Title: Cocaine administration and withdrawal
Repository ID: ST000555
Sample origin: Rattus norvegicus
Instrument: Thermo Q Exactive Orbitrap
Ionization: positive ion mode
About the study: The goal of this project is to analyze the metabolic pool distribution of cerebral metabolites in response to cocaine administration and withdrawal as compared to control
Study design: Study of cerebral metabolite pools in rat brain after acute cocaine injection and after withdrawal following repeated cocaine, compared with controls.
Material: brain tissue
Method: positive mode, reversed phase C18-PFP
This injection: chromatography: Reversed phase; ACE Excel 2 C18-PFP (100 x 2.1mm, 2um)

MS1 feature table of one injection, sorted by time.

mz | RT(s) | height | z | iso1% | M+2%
280.3 | 181 | 4.3e4 | - | - | -
636.2 | 181 | 4.0e4 | - | - | -
860.8 | 181 | 3.7e4 | - | - | -
598.5 | 181 | 3.7e4 | - | - | -
881.2 | 181 | 3.4e4 | - | - | -
823.8 | 181 | 3.2e4 | - | - | -
737.7 | 181 | 3.2e4 | - | - | -
827.0 | 181 | 3.2e4 | 1 | 55 | -
838.9 | 181 | 3.2e4 | - | - | -
855.9 | 181 | 2.8e4 | - | - | -
975.7 | 181 | 2.8e4 | - | - | -
874.6 | 181 | 2.7e4 | - | - | -
901.4 | 181 | 2.7e4 | - | - | -
216.1 | 181 | 9.4e4 | - | - | -
786.1 | 181 | 7.3e4 | - | - | -
971.6 | 181 | 7.2e4 | 1 | 66 | -
684.1 | 181 | 5.5e4 | 1 | 70 | -
730.6 | 181 | 5.4e4 | - | - | -
711.7 | 181 | 5.2e4 | - | - | -
805.2 | 181 | 4.4e4 | - | - | -
815.8 | 181 | 4.3e4 | - | - | -
837.0 | 181 | 4.1e4 | - | - | -
781.3 | 181 | 4.0e4 | - | - | -
760.2 | 181 | 4.0e4 | - | - | -
686.5 | 181 | 3.8e4 | - | - | -
718.3 | 181 | 3.6e4 | - | - | -
657.6 | 181 | 3.6e4 | - | - | -
706.2 | 181 | 3.2e4 | - | - | -
586.1 | 181 | 2.9e4 | - | - | -
527.2 | 181 | 2.8e4 | - | - | -
678.7 | 182 | 1.2e5 | - | - | -
740.1 | 182 | 1.2e5 | - | - | -
815.4 | 182 | 5.5e4 | - | - | -
591.0 | 182 | 5.1e4 | - | - | -
804.5 | 182 | 4.4e4 | - | - | -
628.6 | 182 | 3.9e4 | 1 | 59 | -
571.2 | 182 | 3.9e4 | - | - | -
94.6 | 182 | 3.9e4 | - | - | -
333.1 | 182 | 3.5e4 | - | - | -
573.6 | 182 | 3.0e4 | 1 | 55 | -
673.4 | 182 | 1.2e5 | - | - | -
402.8 | 182 | 6.4e4 | 1 | 36 | -
645.7 | 182 | 5.9e4 | - | - | -
780.7 | 182 | 4.9e4 | - | - | -
808.6 | 182 | 4.5e4 | - | - | -
576.5 | 182 | 4.4e4 | - | - | -
572.4 | 182 | 3.8e4 | - | - | -
554.1 | 182 | 3.0e4 | - | - | -
632.3 | 182 | 2.9e4 | - | - | -
913.0 | 182 | 2.7e4 | - | - | -
346.2 | 183 | 7.4e4 | - | - | -
756.3 | 183 | 7.0e4 | - | - | -
793.2 | 183 | 6.1e4 | - | - | -
614.5 | 183 | 5.2e4 | - | - | -
692.2 | 183 | 4.5e4 | 1 | 49 | -
347.3 | 183 | 4.4e4 | - | - | -
986.5 | 183 | 4.3e4 | - | - | -
348.2 | 183 | 4.0e4 | - | - | -
931.1 | 183 | 3.5e4 | - | - | -
544.2 | 183 | 7.5e4 | - | - | -
897.5 | 183 | 6.3e4 | 1 | 57 | -
759.8 | 183 | 4.9e4 | - | - | -
358.3 | 183 | 4.7e4 | - | - | -
986.1 | 183 | 3.7e4 | - | - | -
838.1 | 183 | 3.3e4 | - | - | -
647.3 | 183 | 3.2e4 | - | - | -
939.3 | 183 | 3.1e4 | - | - | -
825.8 | 183 | 3.1e4 | - | - | -
225.2 | 183 | 2.9e4 | - | - | -
840.4 | 183 | 2.7e4 | - | - | -
824.9 | 183 | 2.7e4 | - | - | -
633.9 | 183 | 2.7e4 | - | - | -
854.6 | 184 | 1.1e5 | - | - | -
811.0 | 184 | 8.2e4 | - | - | -
674.3 | 184 | 7.4e4 | - | - | -
548.4 | 184 | 6.6e4 | - | - | -
966.2 | 184 | 3.7e4 | - | - | -
623.7 | 184 | 3.5e4 | - | - | -
669.2 | 184 | 3.4e4 | - | - | -
644.1 | 184 | 3.3e4 | - | - | -
907.0 | 184 | 3.1e4 | - | - | -
650.5 | 184 | 3.1e4 | - | - | -
782.7 | 184 | 2.7e4 | - | - | -
612.6 | 184 | 1.0e5 | - | - | -
211.2 | 184 | 6.2e4 | - | - | -
550.3 | 184 | 5.4e4 | - | - | -
959.7 | 184 | 5.4e4 | - | - | -
666.6 | 184 | 5.1e4 | - | - | -
784.1 | 184 | 4.7e4 | - | - | -
779.8 | 184 | 4.1e4 | - | - | -
322.2 | 184 | 3.6e4 | 1 | 29 | -
999.5 | 184 | 3.2e4 | - | - | -
856.6 | 184 | 3.1e4 | - | - | -
624.4 | 184 | 2.8e4 | - | - | -
811.4 | 184 | 1.1e5 | - | - | -
719.9 | 184 | 1.1e5 | - | - | -
777.6 | 184 | 6.8e4 | 1 | 64 | -
620.6 | 184 | 5.2e4 | - | - | -
654.5 | 184 | 4.1e4 | - | - | -
783.7 | 184 | 3.8e4 | - | - | -
867.4 | 184 | 2.7e4 | - | - | -
981.5 | 185 | 9.2e4 | 1 | 34 | -
467.4 | 185 | 8.4e4 | - | - | -
788.5 | 185 | 6.5e4 | 1 | 57 | -
332.3 | 185 | 6.3e4 | - | - | -
980.6 | 185 | 6.1e4 | - | - | -
777.9 | 185 | 4.3e4 | - | - | -
747.0 | 185 | 3.5e4 | - | - | -
796.4 | 185 | 3.5e4 | - | - | -
504.4 | 185 | 3.3e4 | - | - | -
848.5 | 185 | 2.8e4 | - | - | -
825.3 | 185 | 2.7e4 | - | - | -
741.9 | 185 | 1.1e5 | 1 | 50 | -
742.6 | 185 | 1.0e5 | - | - | -
859.1 | 185 | 6.5e4 | 1 | 33 | -
931.4 | 185 | 5.6e4 | 1 | 36 | -
764.3 | 185 | 4.8e4 | - | - | -
795.8 | 185 | 4.8e4 | - | - | -
279.2 | 185 | 4.5e4 | - | - | -
578.5 | 185 | 4.3e4 | - | - | -
739.7 | 185 | 3.4e4 | 1 | 58 | -
677.5 | 185 | 3.2e4 | - | - | -
841.9 | 185 | 3.0e4 | - | - | -
791.7 | 185 | 2.9e4 | - | - | -
729.6 | 185 | 2.8e4 | - | - | -
731.0 | 186 | 7.5e4 | - | - | -
818.3 | 186 | 4.4e4 | - | - | -
819.2 | 186 | 4.3e4 | - | - | -
653.3 | 186 | 4.2e4 | - | - | -
775.9 | 186 | 3.8e4 | - | - | -
459.3 | 186 | 3.8e4 | - | - | -
750.0 | 186 | 3.2e4 | - | - | -
613.4 | 186 | 3.1e4 | - | - | -
812.7 | 186 | 9.8e4 | - | - | -
818.8 | 186 | 6.6e4 | 1 | 62 | -
776.8 | 186 | 5.8e4 | - | - | -
702.7 | 186 | 5.3e4 | - | - | -
853.0 | 186 | 4.6e4 | - | - | -
611.2 | 186 | 4.0e4 | - | - | -
687.4 | 186 | 3.9e4 | - | - | -
784.6 | 186 | 3.8e4 | - | - | -
838.7 | 186 | 3.7e4 | - | - | -
788.0 | 186 | 3.6e4 | - | - | -
849.6 | 186 | 3.5e4 | - | - | -
800.9 | 186 | 3.5e4 | - | - | -
675.3 | 186 | 3.1e4 | - | - | -
840.0 | 186 | 2.8e4 | - | - | -
95.4 | 186 | 1.2e5 | - | - | -
702.1 | 186 | 9.5e4 | - | - | -
684.0 | 186 | 7.2e4 | - | - | -
817.7 | 186 | 5.7e4 | - | - | -
802.0 | 186 | 5.5e4 | - | - | -
750.3 | 186 | 5.5e4 | - | - | -
877.2 | 186 | 5.4e4 | - | - | -
853.4 | 186 | 5.4e4 | - | - | -
738.5 | 186 | 5.3e4 | - | - | -
619.7 | 186 | 5.1e4 | - | - | -
827.1 | 186 | 5.1e4 | 1 | 78 | -
802.9 | 186 | 4.9e4 | - | - | -
883.3 | 186 | 4.7e4 | - | - | -
585.5 | 186 | 4.6e4 | - | - | -
669.2 | 186 | 4.5e4 | 1 | 56 | -
851.3 | 186 | 4.5e4 | - | - | -
642.5 | 186 | 4.3e4 | 1 | 49 | -
637.9 | 186 | 4.0e4 | - | - | -
676.2 | 186 | 3.4e4 | - | - | -
751.7 | 186 | 3.2e4 | - | - | -
833.9 | 186 | 3.1e4 | - | - | -
821.2 | 186 | 3.0e4 | - | - | -
881.2 | 186 | 2.9e4 | - | - | -
854.0 | 187 | 6.7e4 | - | - | -
638.9 | 187 | 5.1e4 | - | - | -
683.2 | 187 | 3.4e4 | - | - | -
984.1 | 187 | 3.0e4 | - | - | -
635.9 | 187 | 3.0e4 | - | - | -
790.5 | 187 | 2.8e4 | - | - | -
378.2 | 187 | 9.4e4 | - | - | -
763.8 | 187 | 9.3e4 | - | - | -
638.6 | 187 | 5.9e4 | - | - | -
621.9 | 187 | 4.7e4 | - | - | -
172.2 | 187 | 4.2e4 | - | - | -
659.0 | 187 | 3.7e4 | - | - | -
820.2 | 187 | 3.3e4 | - | - | -
745.8 | 187 | 3.0e4 | - | - | -
672.2 | 187 | 3.0e4 | - | - | -
659.9 | 187 | 2.9e4 | - | - | -
556.2 | 187 | 2.9e4 | - | - | -
752.9 | 188 | 7.7e4 | - | - | -
723.8 | 188 | 5.2e4 | - | - | -
608.5 | 188 | 4.3e4 | - | - | -
869.1 | 188 | 4.0e4 | 1 | 52 | -
784.2 | 188 | 3.6e4 | - | - | -
735.5 | 188 | 3.5e4 | - | - | -
567.6 | 188 | 3.5e4 | - | - | -
696.9 | 188 | 3.4e4 | - | - | -
648.2 | 188 | 3.3e4 | - | - | -
619.1 | 188 | 3.2e4 | - | - | -
954.0 | 188 | 3.0e4 | - | - | -
803.5 | 188 | 2.8e4 | - | - | -
861.2 | 188 | 2.8e4 | 1 | 78 | -
